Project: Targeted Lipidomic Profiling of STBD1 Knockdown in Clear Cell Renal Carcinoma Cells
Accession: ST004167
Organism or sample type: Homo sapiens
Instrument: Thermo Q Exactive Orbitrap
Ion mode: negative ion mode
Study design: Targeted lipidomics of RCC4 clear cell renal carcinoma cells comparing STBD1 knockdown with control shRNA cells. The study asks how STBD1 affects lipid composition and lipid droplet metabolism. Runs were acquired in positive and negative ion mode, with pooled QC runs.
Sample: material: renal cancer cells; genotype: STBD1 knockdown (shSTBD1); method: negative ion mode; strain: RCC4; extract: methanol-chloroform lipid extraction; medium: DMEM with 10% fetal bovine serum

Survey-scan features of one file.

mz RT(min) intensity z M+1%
362.9382 0.84 4.8e4 - -
328.9042 0.84 3.4e4 - -
228.1603 0.84 3.4e4 - -
610.8172 0.84 2.9e4 - -
552.8588 0.86 9.9e4 - -
620.8461 0.86 9.3e4 - -
484.8711 0.86 9.2e4 - -
688.8335 0.86 7.9e4 - -
225.1130 0.86 7.3e4 - -
286.9634 0.86 6.5e4 - -
772.7963 0.89 4.5e4 - -
341.1399 0.89 1.7e4 - -
568.8326 0.92 5.3e4 - -
500.8450 0.92 5.3e4 - -
223.0282 0.92 5.1e4 - -
652.7946 0.92 3.9e4 - -
271.0283 0.92 3.0e4 - -
510.2186 0.92 2.7e4 - -
788.7692 0.92 2.5e4 - -
856.7579 0.92 2.1e4 - -
511.2148 0.95 9.5e4 1 34
321.1281 0.95 6.9e4 - -
416.8837 0.95 6.2e4 - -
257.1395 0.95 6.1e4 - -
253.1446 0.95 6.1e4 - -
287.1438 0.95 5.7e4 - -
329.2335 0.95 4.6e4 - -
227.1287 0.95 3.9e4 - -
383.1141 0.95 3.3e4 - -
207.1387 0.95 3.1e4 - -
299.1867 0.95 2.9e4 - -
258.1825 0.95 2.5e4 - -
432.8577 0.95 2.3e4 - -
636.1286 0.95 2.2e4 - -
378.9122 0.95 2.2e4 - -
281.1758 0.95 1.9e4 - -
269.1761 0.95 1.7e4 - -
211.0973 0.95 1.7e4 - -
682.8104 0.95 1.4e4 - -
283.1554 0.95 1.4e4 - -
496.1201 0.97 1.3e5 1 34
271.0977 0.97 9.4e4 - -
473.2829 0.97 9.1e4 1 33
570.1209 0.97 8.2e4 - -
243.1601 0.97 7.9e4 - -
311.2021 0.97 7.1e4 - -
513.1939 0.97 7.1e4 - -
512.1147 0.97 7.0e4 - -
532.2339 0.97 6.8e4 - -
242.9368 0.97 6.4e4 - -
229.1443 0.97 6.3e4 - -
410.2219 0.97 6.1e4 - -
377.2334 0.97 6.0e4 - -
241.1445 0.97 5.9e4 - -
209.1544 0.97 5.7e4 - -
348.8964 0.97 5.4e4 - -
299.0563 0.97 5.0e4 - -
428.2082 0.97 5.0e4 - -
351.2181 0.97 5.0e4 - -
353.2337 0.97 4.9e4 - -
529.1174 0.97 4.8e4 - -
395.2442 0.97 4.7e4 - -
311.2231 0.97 4.6e4 - -
285.2073 0.97 3.9e4 - -
213.1129 0.97 3.9e4 - -
270.2077 0.97 3.8e4 - -
448.3076 0.97 3.7e4 - -
359.2232 0.97 3.5e4 - -
379.2492 0.97 3.1e4 - -
558.8036 0.97 2.9e4 - -
267.1605 0.97 2.9e4 - -
221.0817 0.97 2.7e4 - -
255.1601 0.97 2.4e4 - -
325.2023 0.97 2.4e4 - -
217.1442 0.97 2.4e4 - -
375.2179 0.97 2.4e4 - -
333.2075 0.97 2.2e4 - -
364.8699 0.97 2.1e4 - -
490.8167 0.97 2.0e4 - -
309.2074 0.97 1.9e4 - -
287.2229 0.97 1.9e4 - -
269.1315 0.97 1.8e4 - -
397.1662 0.97 1.8e4 - -
367.2645 0.97 1.8e4 - -
243.1238 0.97 1.6e4 - -
311.1870 0.97 1.5e4 - -
560.8009 0.97 1.5e4 - -
632.8011 0.97 1.3e4 - -
361.1635 1.00 1.6e5 - -
558.1196 1.00 1.3e5 1 36
960.3006 1.00 7.2e4 1 65
223.1337 1.00 6.5e4 - -
511.1279 1.00 6.3e4 1 25
333.1356 1.00 5.7e4 - -
548.0911 1.00 5.6e4 - -
297.1532 1.00 5.5e4 - -
903.3747 1.00 4.6e4 - -
238.9316 1.00 4.1e4 - -
211.1337 1.00 3.9e4 - -
892.3145 1.00 3.8e4 - -
396.8913 1.00 3.7e4 - -
327.2181 1.00 3.3e4 - -
242.9435 1.00 3.0e4 - -
412.8653 1.00 2.9e4 - -
259.9270 1.00 2.9e4 - -
439.2129 1.00 2.5e4 - -
405.2653 1.00 2.3e4 - -
241.0918 1.00 2.3e4 - -
339.2182 1.00 2.3e4 - -
480.8529 1.00 2.2e4 - -
410.8649 1.00 2.2e4 - -
361.2387 1.00 2.1e4 - -
642.0816 1.00 1.9e4 - -
335.2233 1.00 1.8e4 - -
313.2024 1.00 1.7e4 - -
299.2231 1.00 1.7e4 - -
499.3646 1.00 1.7e4 - -
383.1898 1.00 1.7e4 - -
546.8386 1.00 1.5e4 - -
207.9308 1.00 1.4e4 - -
371.9013 1.00 1.4e4 - -
295.1912 1.00 1.3e4 - -
239.1651 1.00 1.3e4 - -
340.8679 1.00 1.3e4 - -
220.1465 1.03 1.5e5 - -
372.1850 1.03 1.4e5 - -
626.1070 1.03 5.2e4 - -
239.8148 1.03 5.0e4 - -
383.9825 1.03 3.8e4 - -
409.0964 1.03 3.7e4 - -
314.8676 1.03 3.5e4 - -
239.0594 1.03 3.4e4 - -
421.2264 1.03 3.1e4 - -
240.8129 1.03 3.0e4 - -
236.8201 1.03 2.7e4 - -
321.9825 1.03 2.5e4 - -
550.0883 1.03 1.9e4 - -
462.8774 1.03 1.8e4 - -
224.8390 1.03 1.8e4 - -
298.2460 1.03 1.7e4 - -
538.0620 1.03 1.6e4 - -
530.8639 1.03 1.6e4 - -
271.1554 1.03 1.6e4 - -
514.8884 1.03 1.4e4 - -
343.2493 1.03 1.3e4 - -
390.2401 1.06 1.2e5 - -
438.0991 1.06 2.7e4 - -
553.3322 1.06 2.7e4 - -
446.8999 1.06 2.1e4 - -
213.0766 1.06 1.5e4 - -
338.9458 1.08 1.3e5 1 13
294.9504 1.08 9.6e4 - -
212.9105 1.08 9.0e4 - -
550.2233 1.08 3.9e4 - -
210.0769 1.08 1.8e4 - -
202.8570 1.11 1.4e5 - -
326.8885 1.11 1.2e5 1 22
216.8535 1.11 1.2e5 - -
274.8959 1.11 1.2e5 - -
215.8457 1.11 1.0e5 - -
301.9557 1.11 1.0e5 1 21
243.9059 1.11 9.9e4 - -
311.1689 1.11 9.8e4 1 18
256.9063 1.11 8.5e4 - -
201.8489 1.11 8.2e4 - -
223.8407 1.11 7.0e4 - -
240.9111 1.11 5.2e4 - -
243.9136 1.11 5.1e4 - -
260.8991 1.11 5.1e4 - -
339.0543 1.11 4.6e4 - -
228.8535 1.11 3.8e4 - -
220.8461 1.11 3.0e4 - -
256.8740 1.11 3.0e4 - -
490.1653 1.11 3.0e4 - -
523.1429 1.11 2.9e4 - -
217.8536 1.11 2.6e4 - -
213.8189 1.11 2.5e4 - -
216.8458 1.11 2.5e4 - -
206.9500 1.11 2.4e4 - -
244.9042 1.11 2.2e4 - -
353.2003 1.11 1.7e4 - -
215.8167 1.11 1.4e4 - -
240.8900 1.11 1.3e4 - -
394.2966 1.11 1.3e4 - -
369.9433 1.11 1.3e4 - -
299.7766 1.14 1.0e5 - -
303.8987 1.14 3.5e4 1 33
328.8103 1.14 3.5e4 - -
458.0014 1.14 3.2e4 - -
664.0660 1.14 1.8e4 - -
358.8266 1.14 1.3e4 - -
555.2733 1.16 1.1e5 1 29
447.9725 1.16 8.8e4 1 21
298.8935 1.16 3.3e4 - -
415.8817 1.16 2.7e4 - -
437.9436 1.16 2.5e4 - -
439.9407 1.16 2.2e4 - -
208.0976 1.16 1.3e4 - -
312.8366 1.19 8.9e4 1 24
400.9390 1.19 2.9e4 1 39
